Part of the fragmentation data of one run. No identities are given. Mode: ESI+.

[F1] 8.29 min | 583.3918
<Mz>583.391 539.190 537.060 454.233 447.341 447.289 440.347 438.351 390.255 385.206 379.298 376.215 347.198 331.218 323.196 313.197 302.173 268.199 267.087 254.102 235.134 233.090 188.105 186.126 157.107 156.045 129.081 99.053</Mz>
<RelativeIntensity>100 15 13 13 15 14 14 14 17 16 13 16 14 12 12 12 13 13 12 13 14 12 12 13 15 14 15 13</RelativeIntensity>

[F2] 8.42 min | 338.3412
<Mz>336.252 234.872 225.136 224.130 221.112 209.106 196.089 195.090 194.081 187.152 186.829 178.129 157.092 154.065 152.111 151.872 150.140 150.097 135.123 123.049 119.064 112.071 111.124 109.107 109.033 108.086 107.080 89.009</Mz>
<RelativeIntensity>30 9 24 100 9 6 9 14 6 7 7 7 6 6 11 6 7 30 9 7 7 7 6 7 7 7 6 6</RelativeIntensity>

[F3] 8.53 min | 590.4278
<Mz>590.423 534.340 515.314 512.352 511.355 418.267 375.128 372.272 367.269 329.253 313.266 304.263 262.188 240.249 233.178 217.099 187.030 178.100 166.128 157.125 146.119 135.012 123.058 117.095 115.084 108.090 87.093 87.051</Mz>
<RelativeIntensity>100 71 25 30 29 29 27 27 34 25 24 25 26 26 26 27 25 25 26 57 25 26 29 25 30 43 25 50</RelativeIntensity>

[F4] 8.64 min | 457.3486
<Mz>457.349 455.733 455.297 445.119 400.253 355.293 296.108 288.924 267.132 263.706 262.149 239.196 237.753 236.896 217.166 199.123 193.202 181.126 171.010 156.030 135.118 133.068 127.003 125.063 113.895 113.046 101.063 91.059</Mz>
<RelativeIntensity>100 2 2 2 2 3 2 2 2 2 3 2 2 3 3 3 2 2 2 2 2 2 3 3 2 3 3 2</RelativeIntensity>

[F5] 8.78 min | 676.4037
<Mz>676.399 618.392 616.505 616.374 593.409 504.318 476.270 468.261 455.067 392.244 390.282 389.297 367.209 347.190 336.178 308.183 306.173 288.159 275.247 271.150 259.200 249.111 235.165 221.769 217.102 185.075 184.076 135.088</Mz>
<RelativeIntensity>100 11 13 33 11 12 11 12 12 12 11 11 11 12 12 12 14 13 11 12 12 13 13 10 14 12 31 14</RelativeIntensity>

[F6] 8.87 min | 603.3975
<Mz>603.397 601.374 544.378 543.379 521.393 492.271 491.273 490.235 488.327 473.259 431.273 409.268 387.269 362.219 362.196 361.210 353.205 335.187 329.177 325.221 313.190 301.193 280.213 223.152 209.082 204.093 182.099 159.099</Mz>
<RelativeIntensity>100 15 10 28 12 16 34 11 12 15 11 21 19 24 10 17 18 10 10 16 13 11 11 10 14 10 13 10</RelativeIntensity>

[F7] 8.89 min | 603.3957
<Mz>603.397 547.330 544.378 543.379 523.383 522.398 492.283 491.274 431.296 431.246 410.284 409.266 390.188 389.196 387.260 381.285 348.191 335.275 335.199 325.215 274.104 269.158 251.141 242.101 239.103 207.155 170.107 79.061</Mz>
<RelativeIntensity>100 11 19 45 9 11 20 23 9 14 13 11 10 23 12 11 9 9 9 31 9 14 10 10 11 10 10 10</RelativeIntensity>

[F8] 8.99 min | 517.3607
<Mz>517.362 515.449 515.386 515.355 441.345 406.224 405.238 321.277 304.148 303.164 297.245 291.241 276.180 275.174 267.026 260.155 250.150 248.094 225.078 223.103 213.082 210.098 205.180 193.125 191.105 143.021 113.063 97.075</Mz>
<RelativeIntensity>100 18 85 35 12 13 34 12 12 38 17 11 24 16 12 12 16 11 11 18 12 11 12 11 22 13 13 11</RelativeIntensity>

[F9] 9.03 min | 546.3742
<Mz>546.375 544.376 544.302 543.286 497.253 492.764 489.325 437.216 435.254 434.315 434.253 389.246 377.189 371.154 322.122 305.217 276.159 268.127 258.155 252.181 236.242 235.135 228.109 225.076 218.119 207.065 191.107 133.070</Mz>
<RelativeIntensity>100 21 14 17 11 9 10 10 15 9 45 9 11 9 10 9 10 11 14 9 8 9 10 20 9 11 9 8</RelativeIntensity>

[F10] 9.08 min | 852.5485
<Mz>852.550 832.593 798.691 794.483 793.476 699.562 670.485 669.487 665.497 650.518 649.516 647.497 623.494 611.460 397.252 385.276 381.178 307.151 279.016 263.967 187.119 185.151 185.083 184.076 183.970 146.986 91.083 86.104</Mz>
<RelativeIntensity>35 5 6 11 29 5 10 22 5 6 7 5 13 5 10 5 5 5 5 5 5 5 5 100 5 11 5 13</RelativeIntensity>

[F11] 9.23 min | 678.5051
<Mz>676.441 608.404 534.162 516.325 427.212 422.271 394.173 391.171 340.197 336.982 333.270 330.178 310.309 275.198 251.110 242.291 231.168 219.100 214.081 185.081 184.078 176.159 152.105 136.126 125.011 117.963 117.099 108.095</Mz>
<RelativeIntensity>10 9 9 15 10 14 10 10 11 9 12 11 10 11 13 11 12 13 13 30 100 10 10 13 13 12 12 20</RelativeIntensity>

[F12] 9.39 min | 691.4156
<Mz>691.416 689.444 679.453 630.406 498.664 451.296 450.650 447.184 445.273 390.140 389.251 375.216 309.276 290.175 279.121 267.119 249.153 248.207 197.117 185.075 184.074 175.133 166.137 163.072 135.084 124.089 116.991 113.100</Mz>
<RelativeIntensity>100 11 8 7 8 8 8 12 9 8 14 9 9 8 11 8 8 8 7 7 8 8 12 8 8 10 10 7</RelativeIntensity>

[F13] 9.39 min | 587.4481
<Mz>587.446 585.252 584.276 539.429 531.365 500.374 493.355 478.237 459.935 401.207 399.251 393.150 366.108 337.235 335.205 329.144 321.162 284.109 280.199 279.271 238.108 210.080 209.113 199.103 178.129 154.087 117.105 87.051</Mz>
<RelativeIntensity>100 7 8 6 7 6 7 27 8 7 6 15 10 7 6 7 7 9 9 6 7 6 7 10 10 6 9 13</RelativeIntensity>

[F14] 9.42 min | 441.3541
<Mz>441.354 439.349 426.758 425.712 417.167 399.236 338.266 336.182 328.208 303.262 297.241 282.052 282.009 257.238 257.216 253.098 241.112 238.183 215.955 208.103 208.040 189.170 177.125 172.918 167.037 159.064 133.040 125.028</Mz>
<RelativeIntensity>100 12 13 13 11 14 10 18 14 10 11 10 11 14 10 10 11 11 12 10 18 13 10 11 23 13 10 15</RelativeIntensity>

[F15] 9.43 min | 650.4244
<Mz>650.421 648.441 647.427 621.986 592.409 591.401 590.396 569.414 568.417 538.291 508.392 503.395 478.285 456.291 408.235 396.314 396.276 377.191 344.177 335.162 334.171 307.176 305.154 284.153 265.122 260.119 172.102 117.105</Mz>
<RelativeIntensity>85 14 14 11 19 29 100 30 32 25 15 12 17 20 13 11 25 12 14 27 21 12 12 11 12 11 12 13</RelativeIntensity>

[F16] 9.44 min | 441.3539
<Mz>441.353 439.367 427.198 403.158 400.230 349.026 340.046 339.829 337.127 317.022 305.283 251.059 250.034 228.942 222.112 221.077 209.131 195.185 183.087 183.015 176.019 173.146 171.080 165.063 146.112 142.986 137.915 113.010</Mz>
<RelativeIntensity>100 10 9 9 7 7 7 11 7 6 9 7 10 8 9 8 7 11 9 7 7 9 8 12 11 10 8 10</RelativeIntensity>

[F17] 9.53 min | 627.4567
<Mz>625.414 623.389 570.373 518.286 396.275 364.210 335.166 322.196 309.154 308.150 306.124 290.139 288.120 284.155 281.156 266.141 262.145 246.115 244.135 234.152 232.105 228.084 209.085 195.104 180.039 163.115 157.089 107.058</Mz>
<RelativeIntensity>13 11 12 11 15 11 12 11 28 100 13 13 11 17 11 21 14 15 17 18 10 12 12 11 11 10 10 14</RelativeIntensity>

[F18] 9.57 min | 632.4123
<Mz>632.410 630.398 573.389 572.392 571.394 569.414 521.282 520.290 519.279 518.280 516.329 460.266 386.193 377.193 318.241 308.148 294.179 293.174 272.124 271.117 266.141 262.147 251.123 249.129 244.133 216.142 211.097 207.140</Mz>
<RelativeIntensity>100 12 14 17 5 6 5 9 5 5 12 7 6 7 4 13 8 20 7 5 9 8 5 5 6 4 21 6</RelativeIntensity>

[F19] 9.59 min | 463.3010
<Mz>463.307 461.352 461.243 424.323 415.348 403.269 371.177 354.188 353.252 353.195 352.171 310.284 293.228 279.275 241.974 238.082 220.096 209.171 182.093 159.066 157.079 157.049 153.101 141.060 139.077 137.066 127.117 111.047</Mz>
<RelativeIntensity>100 13 12 12 14 13 11 11 10 23 10 14 10 10 8 16 12 10 16 12 13 9 14 35 11 14 10 11</RelativeIntensity>

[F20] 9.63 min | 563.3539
<Mz>563.351 561.379 561.330 560.377 559.375 503.331 451.224 409.223 395.479 392.216 391.211 324.344 324.258 311.215 310.315 282.282 281.688 279.089 262.075 239.092 228.131 215.091 197.085 181.051 177.099 169.088 167.095 96.030</Mz>
<RelativeIntensity>100 21 21 17 12 33 13 12 11 11 27 11 11 13 19 18 13 18 13 12 13 13 38 11 13 19 11 12</RelativeIntensity>

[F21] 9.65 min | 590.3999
<Mz>590.401 588.547 587.553 587.517 587.412 531.372 479.282 478.349 478.274 457.361 423.221 392.689 391.280 347.326 312.318 311.291 306.259 290.211 282.175 265.979 243.141 223.117 222.114 221.120 205.094 203.903 190.130 121.070</Mz>
<RelativeIntensity>100 6 10 9 7 6 10 6 43 5 5 5 6 5 9 9 5 6 6 7 6 5 10 6 5 6 6 6</RelativeIntensity>

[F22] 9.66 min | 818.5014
<Mz>818.496 816.548 760.482 758.498 757.500 676.544 675.534 536.353 392.220 391.205 380.201 350.263 350.196 332.178 314.175 263.096 253.268 232.107 204.767 201.796 185.081 184.077 183.106 153.099 149.135 131.073 99.090 93.078</Mz>
<RelativeIntensity>90 9 8 9 11 12 8 10 8 9 11 9 17 13 13 9 8 8 8 8 14 100 8 10 8 8 9 8</RelativeIntensity>

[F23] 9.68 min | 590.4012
<Mz>590.401 588.551 588.479 587.541 587.457 534.326 531.353 479.273 478.276 407.299 392.287 366.150 362.209 350.278 320.265 310.313 270.093 264.119 261.182 235.164 232.171 222.130 213.116 193.121 177.122 177.092 171.082 166.089</Mz>
<RelativeIntensity>100 8 5 4 5 4 11 11 22 4 5 7 5 4 4 8 4 5 5 6 5 6 6 5 7 11 5 5</RelativeIntensity>

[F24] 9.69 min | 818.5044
<Mz>818.506 816.515 816.478 815.603 815.476 804.545 804.279 759.488 676.536 675.529 433.269 418.308 393.197 363.155 339.338 334.896 315.177 304.186 278.193 264.271 196.139 185.076 184.077 167.983 157.104 140.845 129.063 86.105</Mz>
<RelativeIntensity>100 12 9 9 10 13 11 21 12 14 9 11 10 10 10 10 13 9 17 10 10 19 94 11 9 10 10 9</RelativeIntensity>

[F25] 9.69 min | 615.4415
<Mz>615.440 613.544 613.064 570.421 503.287 495.354 483.314 449.310 441.331 419.309 358.232 337.163 335.104 327.171 313.257 283.267 268.098 266.161 256.191 255.234 229.119 227.147 225.114 190.141 165.168 165.124 145.076 121.105</Mz>
<RelativeIntensity>100 10 14 13 11 11 10 11 10 12 11 10 10 14 12 10 13 11 24 25 15 14 10 15 14 13 14 10</RelativeIntensity>

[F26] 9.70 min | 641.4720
<Mz>639.421 582.434 579.418 534.296 533.308 478.323 477.318 474.289 322.158 320.151 298.168 284.263 284.123 281.157 280.155 263.147 262.144 241.107 236.162 235.151 234.150 223.094 216.134 208.147 207.140 205.093 189.146 113.149</Mz>
<RelativeIntensity>5 5 4 5 5 4 10 4 4 5 7 4 4 25 100 6 22 11 5 6 41 5 3 5 12 5 3 4</RelativeIntensity>

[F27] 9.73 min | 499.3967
<Mz>499.397 469.501 460.794 457.289 456.358 439.293 438.081 412.205 386.237 381.982 361.287 361.261 347.331 276.165 269.141 263.151 225.216 219.095 195.102 188.122 181.089 135.126 134.026 119.093 113.063 98.039 95.093 93.094</Mz>
<RelativeIntensity>100 7 7 7 5 4 7 4 7 6 4 5 5 7 5 6 4 4 6 4 4 7 7 7 6 6 10 7</RelativeIntensity>

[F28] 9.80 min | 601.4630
<Mz>601.464 599.463 598.915 555.377 546.507 495.275 492.300 425.323 357.270 348.028 345.149 313.320 296.176 292.102 275.148 236.121 228.894 227.129 209.159 207.152 197.089 190.142 186.153 181.092 171.109 148.091 117.097 109.110</Mz>
<RelativeIntensity>100 8 7 6 6 10 7 7 7 6 7 5 7 6 6 6 7 8 7 5 18 7 12 10 7 9 7 10</RelativeIntensity>

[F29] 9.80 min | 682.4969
<Mz>679.569 664.460 663.448 609.395 608.396 607.390 606.154 582.986 559.738 553.327 552.617 552.331 551.328 530.341 495.265 488.437 439.198 368.234 342.237 298.177 251.135 235.152 227.180 222.121 211.070 139.082 115.082 107.004</Mz>
<RelativeIntensity>15 62 41 35 57 82 13 18 16 28 13 43 100 14 65 15 23 15 16 17 14 15 14 15 14 16 13 14</RelativeIntensity>

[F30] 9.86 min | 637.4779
<Mz>637.477 578.456 577.462 553.420 525.348 479.353 477.317 465.328 441.290 423.285 382.278 381.275 363.264 353.204 336.200 335.270 335.194 318.191 317.186 311.159 289.193 271.178 269.154 262.176 252.138 251.140 223.146 205.171</Mz>
<RelativeIntensity>100 20 38 54 38 30 91 29 26 48 53 53 62 42 40 23 58 24 53 53 20 21 70 26 30 44 58 27</RelativeIntensity>

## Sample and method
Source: Mus musculus
Mass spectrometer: maXis
Preparation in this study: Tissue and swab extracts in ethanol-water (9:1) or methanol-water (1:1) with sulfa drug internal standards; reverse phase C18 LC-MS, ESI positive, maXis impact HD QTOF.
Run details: extract: methanol-water (1:1); sex: female; health: healthy; genotype: specific pathogen free; method: extraction methanol-water (1:1); C18 positive ESI
Title: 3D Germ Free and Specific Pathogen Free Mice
